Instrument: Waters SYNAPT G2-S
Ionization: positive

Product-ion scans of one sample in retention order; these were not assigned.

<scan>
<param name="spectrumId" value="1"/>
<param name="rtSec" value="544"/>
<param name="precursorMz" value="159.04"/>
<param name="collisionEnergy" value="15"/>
<mass>103.02 87.03 78.98 97.06 101.93 50.62 157.03 113.01 131.01</mass>
<intensity>100.0 54.7 43.3 43.3 41.7 34.6 33.3 31.3 28.3</intensity>
</scan>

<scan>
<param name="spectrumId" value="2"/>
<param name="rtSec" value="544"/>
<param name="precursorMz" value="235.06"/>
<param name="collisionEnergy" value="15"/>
<mass>138.95 138.95 135.11 219.01 156.96 87.03 130.52 118.99 94.66 163.00</mass>
<intensity>100.0 48.7 38.8 38.8 36.6 19.4 19.4 18.3 17.2 17.2</intensity>
</scan>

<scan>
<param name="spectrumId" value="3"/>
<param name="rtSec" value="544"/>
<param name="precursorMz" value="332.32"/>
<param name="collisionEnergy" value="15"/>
<mass>332.32 240.26 138.95 91.05 241.27 122.95 159.04 164.96 254.45 261.06 156.96 194.97 174.99 236.17</mass>
<intensity>100.0 74.5 38.1 28.8 18.0 13.0 11.2 10.3 9.9 9.8 9.5 7.3 7.3 6.4</intensity>
</scan>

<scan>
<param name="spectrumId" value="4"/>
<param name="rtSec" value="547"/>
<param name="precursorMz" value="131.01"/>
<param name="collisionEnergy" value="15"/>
<mass>100.48 68.19 119.59 122.88 93.19 100.69 57.33 75.41 89.75 102.40 73.50 120.64 66.53 58.14</mass>
<intensity>100.0 78.7 73.8 70.5 67.2 67.2 59.0 52.4 52.0 47.5 47.1 45.4 44.2 41.0</intensity>
</scan>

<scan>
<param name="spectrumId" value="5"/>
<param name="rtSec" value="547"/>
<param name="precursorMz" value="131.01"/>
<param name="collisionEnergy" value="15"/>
<mass>131.01 61.27 71.62</mass>
<intensity>100.0 79.2 62.5</intensity>
</scan>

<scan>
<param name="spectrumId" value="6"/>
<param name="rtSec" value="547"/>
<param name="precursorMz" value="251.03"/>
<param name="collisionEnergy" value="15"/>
<mass>100.66 210.76 149.93 158.90 170.48 225.69 153.56 55.72 65.62 131.01 112.40 170.93 52.34 110.71</mass>
<intensity>100.0 96.0 93.5 89.5 81.5 81.5 77.6 68.5 68.5 65.8 60.5 55.3 52.6 51.3</intensity>
</scan>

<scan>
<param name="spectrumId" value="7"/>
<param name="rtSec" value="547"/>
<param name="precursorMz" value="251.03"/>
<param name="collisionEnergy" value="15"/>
<mass>163.83 166.12 226.46 247.32 186.54 207.68 168.61 176.91 246.15 139.38 204.67 180.99 230.93 135.01</mass>
<intensity>100.0 86.5 81.6 76.3 73.7 71.0 63.1 57.9 57.9 52.1 50.0 44.7 44.7 39.5</intensity>
</scan>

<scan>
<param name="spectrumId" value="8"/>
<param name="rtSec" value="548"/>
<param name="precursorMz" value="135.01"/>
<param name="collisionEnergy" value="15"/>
<mass>58.13 59.84 135.01 52.69 51.56 77.59 78.71 99.91 78.53 95.00 90.09 76.16 56.56 62.81</mass>
<intensity>100.0 47.5 40.7 38.1 34.7 34.7 34.7 34.7 33.0 33.0 28.8 28.0 26.1 25.4</intensity>
</scan>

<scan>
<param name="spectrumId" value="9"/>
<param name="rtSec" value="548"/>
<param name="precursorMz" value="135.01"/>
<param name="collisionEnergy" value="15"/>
<mass>111.32 86.16 96.41</mass>
<intensity>100.0 76.2 71.4</intensity>
</scan>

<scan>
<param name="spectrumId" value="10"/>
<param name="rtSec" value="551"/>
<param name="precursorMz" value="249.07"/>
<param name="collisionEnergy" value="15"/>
<mass>145.50 82.77 127.36 119.77 69.27 207.21 57.41 218.93 66.93 190.81 80.47 137.82 72.61 98.47</mass>
<intensity>100.0 93.5 80.3 73.7 67.1 65.8 65.6 64.5 63.2 57.9 56.6 55.3 51.3 47.4</intensity>
</scan>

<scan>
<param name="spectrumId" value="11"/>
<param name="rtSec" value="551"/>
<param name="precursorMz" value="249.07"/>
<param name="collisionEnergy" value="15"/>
<mass>89.88 249.07 143.53 244.80 220.40 228.71 170.03 177.14 74.09 103.02 122.32 200.03 69.23 117.07</mass>
<intensity>100.0 53.3 46.7 46.7 39.3 34.6 27.1 24.3 21.4 19.6 16.8 15.9 14.0 14.0</intensity>
</scan>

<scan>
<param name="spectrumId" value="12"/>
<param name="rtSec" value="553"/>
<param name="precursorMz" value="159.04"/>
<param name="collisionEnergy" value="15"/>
<mass>147.74 82.20 107.00 128.76 75.06 97.02 72.70 117.00 54.47 141.03 103.44 105.59 89.01 118.75</mass>
<intensity>100.0 79.5 79.5 75.9 68.7 63.8 58.8 57.9 55.4 55.4 54.2 49.4 44.6 42.2</intensity>
</scan>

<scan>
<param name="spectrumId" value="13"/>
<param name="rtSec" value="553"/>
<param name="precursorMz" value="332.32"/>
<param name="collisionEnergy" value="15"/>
<mass>332.32 240.26 91.05 261.05 138.95 219.01 164.96 241.27 156.96 122.95 162.98 140.97 147.01 190.98</mass>
<intensity>100.0 96.2 22.5 18.8 18.6 17.8 16.7 15.3 11.3 9.9 9.8 8.7 6.7 6.4</intensity>
</scan>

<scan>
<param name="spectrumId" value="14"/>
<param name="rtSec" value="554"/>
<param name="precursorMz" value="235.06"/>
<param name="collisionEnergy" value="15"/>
<mass>138.95 235.05 85.01 132.78 230.55 159.05 156.96 207.45 139.94 164.97 219.12</mass>
<intensity>100.0 73.1 63.5 59.6 53.9 42.3 36.5 36.5 36.4 30.8 26.9</intensity>
</scan>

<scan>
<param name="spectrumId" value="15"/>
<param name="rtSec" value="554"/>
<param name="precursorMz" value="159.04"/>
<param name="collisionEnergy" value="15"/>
<mass>141.03 126.24 101.01 99.69 79.05 102.04 98.01 135.26 131.01 78.66 117.00</mass>
<intensity>100.0 86.5 66.1 55.6 46.7 46.7 44.4 40.0 35.2 33.3 33.3</intensity>
</scan>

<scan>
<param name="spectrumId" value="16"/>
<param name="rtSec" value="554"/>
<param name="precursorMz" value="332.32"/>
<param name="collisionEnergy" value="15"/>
<mass>332.32 240.26 138.95 91.05 138.95 259.04 241.27 156.96 261.05 261.06 162.98 202.98 288.35 190.98</mass>
<intensity>100.0 47.1 26.2 25.1 11.7 10.5 9.8 8.5 7.3 7.0 6.9 6.6 5.6 5.3</intensity>
</scan>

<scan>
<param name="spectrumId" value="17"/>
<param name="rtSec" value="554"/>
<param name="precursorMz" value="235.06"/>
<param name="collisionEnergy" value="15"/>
<mass>138.95 140.31 235.05 133.03 83.95 139.07 174.97 78.98 97.07 156.96</mass>
<intensity>100.0 31.3 22.2 16.7 15.2 12.6 9.6 8.6 8.1 7.6</intensity>
</scan>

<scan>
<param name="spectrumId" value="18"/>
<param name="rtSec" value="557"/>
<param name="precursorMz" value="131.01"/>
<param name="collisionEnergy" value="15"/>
<mass>63.42 70.23 90.04 113.96 119.39 83.57 118.69 121.55 106.03 106.64 123.50 79.22 119.88 57.23</mass>
<intensity>100.0 71.8 71.8 64.7 56.5 50.6 48.2 48.2 48.1 47.0 41.2 40.0 38.8 37.6</intensity>
</scan>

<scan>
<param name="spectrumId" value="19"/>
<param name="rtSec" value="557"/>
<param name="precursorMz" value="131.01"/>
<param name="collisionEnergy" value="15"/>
<mass>63.95 111.68 113.01</mass>
<intensity>100.0 71.0 50.0</intensity>
</scan>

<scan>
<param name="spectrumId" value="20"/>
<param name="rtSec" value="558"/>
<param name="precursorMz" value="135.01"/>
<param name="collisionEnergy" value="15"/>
<mass>87.36 102.57 126.66 102.13 128.38 132.71 62.68 89.94 57.82 85.41 66.46 113.75 81.69 129.14</mass>
<intensity>100.0 80.0 65.8 54.3 51.4 51.4 51.1 44.3 44.0 42.9 41.4 41.4 40.0 38.2</intensity>
</scan>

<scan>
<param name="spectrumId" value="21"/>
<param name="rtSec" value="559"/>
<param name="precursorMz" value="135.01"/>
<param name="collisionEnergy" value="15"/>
<mass>125.92 78.98</mass>
<intensity>100.0 71.2</intensity>
</scan>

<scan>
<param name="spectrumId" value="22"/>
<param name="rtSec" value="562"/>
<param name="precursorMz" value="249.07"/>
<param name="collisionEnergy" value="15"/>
<mass>180.67 146.52 170.31 232.83 241.14 79.55 100.07 84.71 169.78 235.23 95.46 156.15 55.18 168.41</mass>
<intensity>100.0 87.8 82.5 79.7 71.6 68.9 68.9 63.5 62.2 62.2 60.5 59.5 56.8 56.8</intensity>
</scan>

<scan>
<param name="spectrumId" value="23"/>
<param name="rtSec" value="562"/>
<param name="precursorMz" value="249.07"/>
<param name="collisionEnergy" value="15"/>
<mass>235.89 93.32 169.69 127.11 203.03 138.99 103.01 190.90 99.31 127.28 61.45 102.48</mass>
<intensity>100.0 92.9 92.9 82.1 78.6 71.4 60.7 60.7 57.1 57.1 53.6 53.6</intensity>
</scan>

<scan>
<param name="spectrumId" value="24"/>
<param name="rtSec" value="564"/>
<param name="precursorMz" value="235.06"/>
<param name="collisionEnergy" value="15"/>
<mass>228.48 168.24 147.91 96.11 122.06 164.97 182.96 140.95 135.01 138.95 235.05 55.75 173.62</mass>
<intensity>100.0 45.1 43.5 41.9 41.9 37.1 33.9 32.3 27.4 24.2 24.2 22.6 22.6</intensity>
</scan>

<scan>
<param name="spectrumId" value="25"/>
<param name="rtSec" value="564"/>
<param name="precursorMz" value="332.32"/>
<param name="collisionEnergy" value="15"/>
<mass>332.33 240.26 91.05 138.95 261.06 164.96 241.26 327.08 103.31 159.05 228.05 96.06 201.00 220.99</mass>
<intensity>100.0 57.2 50.3 17.8 14.6 12.2 9.8 6.4 6.3 5.7 5.6 5.5 4.8 4.6</intensity>
</scan>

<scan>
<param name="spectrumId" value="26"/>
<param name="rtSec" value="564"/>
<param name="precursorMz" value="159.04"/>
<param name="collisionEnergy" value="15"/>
<mass>159.04 114.01 103.02 115.02 78.98 101.00 104.12</mass>
<intensity>100.0 94.7 84.2 84.2 83.3 79.0 79.0</intensity>
</scan>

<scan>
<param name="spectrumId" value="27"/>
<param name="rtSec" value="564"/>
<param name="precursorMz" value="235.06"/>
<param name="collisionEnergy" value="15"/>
<mass>156.96 138.95 54.40 164.97 113.84 97.56 159.04 235.05 187.69 138.94</mass>
<intensity>100.0 94.5 80.7 49.1 35.1 31.6 29.2 28.1 24.6 12.5</intensity>
</scan>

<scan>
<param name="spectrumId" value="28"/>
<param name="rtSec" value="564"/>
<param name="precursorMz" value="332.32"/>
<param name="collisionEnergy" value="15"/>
<mass>332.32 240.26 91.05 241.27 138.95 261.06 164.97 65.04 162.98 89.00 101.00 156.96 139.95 194.97</mass>
<intensity>100.0 53.8 30.2 16.4 15.3 12.1 7.6 6.8 5.8 5.4 5.4 4.9 4.5 4.3</intensity>
</scan>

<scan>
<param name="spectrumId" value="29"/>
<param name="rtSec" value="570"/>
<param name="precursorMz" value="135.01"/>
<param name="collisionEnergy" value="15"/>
<mass>74.91 91.70 105.92</mass>
<intensity>100.0 61.9 35.7</intensity>
</scan>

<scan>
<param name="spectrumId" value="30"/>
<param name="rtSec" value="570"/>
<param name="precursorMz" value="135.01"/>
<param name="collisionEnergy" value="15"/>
<mass>107.01 110.59</mass>
<intensity>100.0 44.4</intensity>
</scan>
